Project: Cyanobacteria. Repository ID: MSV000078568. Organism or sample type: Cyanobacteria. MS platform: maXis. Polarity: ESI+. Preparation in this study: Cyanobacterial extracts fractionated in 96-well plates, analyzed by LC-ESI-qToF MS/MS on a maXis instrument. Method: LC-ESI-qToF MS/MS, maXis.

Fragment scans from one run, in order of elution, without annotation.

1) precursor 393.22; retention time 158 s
393.21;100
393.11;11
208.11;10
339.21;10
136.98;9
166.08;9
149.03;9
209.08;9
282.94;9
237.95;9

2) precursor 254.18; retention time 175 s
254.17;100
252.16;11
252.63;9
201.09;9
202.07;9
222.06;9
225.10;8
163.06;8
205.57;8
220.06;8

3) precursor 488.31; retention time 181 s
488.30;100
470.29;20
414.27;7
413.27;6
488.22;4
156.55;4
422.62;3
222.09;3
403.41;3
336.43;3

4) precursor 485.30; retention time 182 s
449.30;100
466.31;79
467.32;79
478.86;77
470.29;75
120.12;74
485.24;74
323.14;73
201.10;72
403.42;67

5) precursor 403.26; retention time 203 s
403.24;100
239.24;12
353.18;12
150.06;12
200.06;11
359.23;11
389.22;11
400.23;10
148.00;10
305.05;10

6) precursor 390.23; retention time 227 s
310.23;100
311.23;22
156.11;12
209.78;12
235.00;10
239.13;10
292.03;10
370.87;9
121.99;8
329.19;8

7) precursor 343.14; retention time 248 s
343.13;100
343.19;11
299.16;9
343.23;7
305.25;6
317.19;6
164.90;6
264.92;6
142.50;6
277.07;5

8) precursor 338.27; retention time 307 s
338.27;100
338.23;11
283.53;2
313.93;2
296.09;2
235.45;2
258.27;2
317.93;2
304.09;2
89.25;2

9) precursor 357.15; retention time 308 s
357.15;100
355.26;9
334.91;8
281.99;8
288.92;7
357.02;7
279.08;7
279.19;7
328.27;7
355.29;7

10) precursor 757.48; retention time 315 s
757.47;100
338.27;20
371.20;9
581.14;8
148.00;8
692.07;7
357.15;7
502.93;7
652.93;7
597.91;7

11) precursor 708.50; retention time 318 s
708.48;100
277.21;39
627.00;31
135.01;30
541.73;29
400.03;29
338.26;27
392.19;26
248.16;26
638.42;26

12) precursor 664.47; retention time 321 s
664.46;100
552.26;39
509.11;34
233.19;32
578.21;32
243.94;30
300.89;28
524.81;28
629.39;28
270.00;27

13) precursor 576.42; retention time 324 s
576.42;100
576.40;94
559.40;92
371.16;80
90.98;75
491.73;61
379.84;59
271.15;56
495.22;55
535.03;55

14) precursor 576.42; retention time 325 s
576.41;100
559.38;45
439.15;41
177.11;31
370.15;31
289.72;30
560.40;29
515.35;27
528.50;26
379.16;26

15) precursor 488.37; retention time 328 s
442.19;100
471.33;77
383.15;75
359.20;64
401.17;50
419.17;47
472.34;44
488.35;44
420.18;42
443.20;38

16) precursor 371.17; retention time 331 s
371.16;100
327.20;8
130.08;7
329.20;6
249.93;5
353.07;5
357.41;5
341.21;5
350.70;5
259.29;5

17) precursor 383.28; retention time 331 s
271.15;100
165.09;26
121.06;24
209.12;18
272.16;15
277.21;15
383.28;15
233.19;12
271.12;11
133.09;11

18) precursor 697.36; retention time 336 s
371.16;100
288.92;18
372.17;16
389.19;12
603.56;11
369.25;10
207.04;10
458.11;10
649.17;10
309.20;9

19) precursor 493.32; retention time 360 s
493.31;100
383.16;19
442.19;16
428.18;13
419.19;10
402.17;10
424.17;10
288.92;9
407.17;9
401.16;9

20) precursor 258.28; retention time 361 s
258.28;100
256.30;29
256.26;5
205.06;5
188.99;5
233.17;5
255.65;4
237.04;4
135.06;4
111.12;4

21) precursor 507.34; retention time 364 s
507.33;100
505.31;11
243.12;10
371.16;8
230.11;8
155.07;7
465.14;7
228.56;7
172.07;6
245.08;6

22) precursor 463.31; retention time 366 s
463.30;100
461.29;26
215.91;10
383.15;9
310.01;9
440.15;9
199.09;8
156.08;8
268.06;8
243.12;8

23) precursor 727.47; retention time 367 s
727.46;100
275.15;8
301.18;8
371.18;7
575.82;6
684.09;6
641.10;6
646.66;6
135.04;6
220.93;6

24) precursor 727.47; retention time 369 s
727.46;100
226.95;5
194.94;5
243.95;4
558.36;4
723.49;4
451.52;4
437.91;4
135.05;4
189.12;4

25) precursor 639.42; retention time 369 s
639.41;100
371.16;11
140.07;8
424.83;7
382.13;7
573.33;7
376.11;7
637.33;7
287.15;7
164.11;6

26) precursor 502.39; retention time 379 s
485.35;100
359.21;54
486.35;43
502.37;37
421.22;35
133.08;26
415.18;18
247.20;15
291.23;13
147.08;11

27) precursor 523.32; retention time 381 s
523.30;100
207.05;9
521.32;8
277.01;7
458.16;7
390.29;7
488.95;7
337.37;6
352.87;6
378.04;6

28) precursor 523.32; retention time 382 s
523.30;100
521.31;10
480.26;9
494.73;6
405.22;5
282.95;5
428.03;5
468.15;5
513.27;5
145.02;5

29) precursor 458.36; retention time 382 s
315.18;100
441.32;93
121.07;21
316.19;21
291.23;18
458.35;18
165.09;15
433.19;15
111.04;14
442.33;12

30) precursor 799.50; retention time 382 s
799.48;100
799.68;6
385.18;5
331.23;4
362.66;4
258.96;4
660.10;4
737.84;4
421.23;4
387.20;4

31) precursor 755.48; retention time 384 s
755.46;100
755.59;5
617.87;5
488.86;4
746.94;4
753.48;4
663.37;4
385.19;4
569.40;4
571.05;4

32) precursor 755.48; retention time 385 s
755.46;100
226.95;4
751.51;3
709.07;3
595.11;2
154.05;2
713.83;2
496.11;2
227.14;2
752.50;2

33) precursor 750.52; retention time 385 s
750.50;100
458.45;44
385.13;40
140.06;40
682.98;37
454.91;36
538.67;36
545.11;36
218.17;36
401.15;34

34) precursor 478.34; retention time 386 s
478.32;100
433.19;15
434.26;10
475.30;9
456.20;8
478.48;7
210.12;5
449.28;5
267.97;5
435.25;5

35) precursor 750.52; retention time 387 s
750.49;100
173.58;42
250.85;34
401.15;34
433.21;33
546.91;33
357.14;31
272.53;30
378.90;30
582.80;30

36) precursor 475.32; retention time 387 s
473.34;100
475.31;74
434.26;66
451.14;51
379.19;41
342.87;34
315.20;33
336.21;33
364.01;33
424.05;32

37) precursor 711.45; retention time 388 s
711.43;100
707.48;4
371.16;3
634.23;3
522.26;3
709.54;3
711.08;3
133.10;3
650.89;3
519.81;3

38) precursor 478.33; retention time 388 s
478.32;100
449.28;17
397.17;9
330.20;9
451.19;9
456.20;8
433.19;8
478.58;8
409.14;7
450.30;7

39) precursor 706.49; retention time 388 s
706.47;100
233.19;34
277.21;29
431.94;27
349.18;25
385.18;23
361.18;21
105.61;20
484.61;20
308.18;20

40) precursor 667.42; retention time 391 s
667.40;100
584.70;6
226.96;5
406.82;5
364.20;5
331.17;4
386.19;4
385.17;4
582.94;4
459.44;4

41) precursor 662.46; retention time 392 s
662.44;100
464.06;22
145.64;19
228.10;18
247.11;18
528.22;18
568.35;17
528.93;16
275.23;15
307.18;15

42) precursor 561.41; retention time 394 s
561.40;100
188.11;15
288.92;13
354.13;10
496.21;10
289.11;9
474.23;9
480.84;9
495.17;9
213.11;9

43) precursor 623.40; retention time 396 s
623.38;100
354.06;2
294.06;2
243.12;2
621.45;2
356.06;1
473.72;1
620.90;1
514.82;1
226.95;1

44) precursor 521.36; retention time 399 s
521.34;100
519.33;6
519.37;6
382.19;5
142.07;4
521.16;4
453.17;4
518.37;4
107.05;4
326.38;4

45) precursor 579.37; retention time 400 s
579.35;100
576.41;10
186.06;9
385.21;9
385.16;8
233.07;8
485.29;8
494.35;8
463.70;7
261.98;7

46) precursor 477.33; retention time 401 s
477.32;100
366.30;52
367.30;23
474.34;16
337.16;14
275.98;11
203.14;9
379.17;9
383.14;9
469.67;9

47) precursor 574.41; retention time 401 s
574.39;100
133.08;38
235.13;33
169.06;30
263.17;30
92.06;26
530.75;26
366.29;26
515.13;26
226.96;25

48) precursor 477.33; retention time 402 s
477.32;100
366.30;46
367.30;8
342.93;6
143.07;6
475.31;5
126.50;5
392.84;4
199.09;4
203.07;4

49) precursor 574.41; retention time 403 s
574.40;100
366.29;35
233.19;34
209.13;26
557.37;24
179.62;21
301.14;20
507.44;19
107.08;19
226.95;18

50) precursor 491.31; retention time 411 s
491.30;100
436.22;8
367.59;7
184.08;6
260.10;6
341.93;6
406.18;6
373.21;6
488.38;6
170.05;5

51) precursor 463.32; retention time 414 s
463.30;100
415.18;11
460.31;7
379.16;6
220.94;6
123.10;5
433.19;5
431.29;5
334.94;4
408.24;4

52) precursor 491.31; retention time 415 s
491.30;100
220.94;8
488.36;7
288.92;7
376.89;6
246.09;6
349.05;6
425.17;6
173.02;5
376.23;5

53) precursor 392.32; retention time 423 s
392.31;100
390.27;15
149.02;10
372.67;9
320.51;8
339.67;7
344.93;7
351.00;7
326.93;7
297.23;6

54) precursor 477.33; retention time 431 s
477.32;100
475.32;13
337.16;7
436.51;5
413.34;5
451.27;5
477.23;5
224.11;5
414.01;5
449.17;4

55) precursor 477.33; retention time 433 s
477.32;100
475.31;10
402.74;7
331.17;7
470.21;7
385.51;6
401.24;6
276.94;6
475.28;6
475.80;6

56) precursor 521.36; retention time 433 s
521.34;100
435.32;11
160.42;8
385.85;8
374.29;7
436.65;7
243.11;7
231.14;7
305.86;7
262.11;6

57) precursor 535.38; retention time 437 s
535.36;100
532.39;33
533.39;18
157.04;9
349.19;9
186.62;8
200.10;8
202.99;7
226.95;7
398.90;7

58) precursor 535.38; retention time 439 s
535.36;100
243.12;8
532.39;8
533.37;8
194.94;5
462.88;5
161.01;5
424.95;5
251.08;5
486.16;5

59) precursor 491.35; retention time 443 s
491.33;100
288.92;9
356.91;7
337.16;6
489.31;6
217.70;5
160.96;5
294.87;5
393.32;4
415.85;4

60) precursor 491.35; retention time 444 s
491.33;100
383.17;8
491.24;6
392.31;6
466.47;5
215.10;5
306.14;5
488.37;5
489.80;5
356.91;5
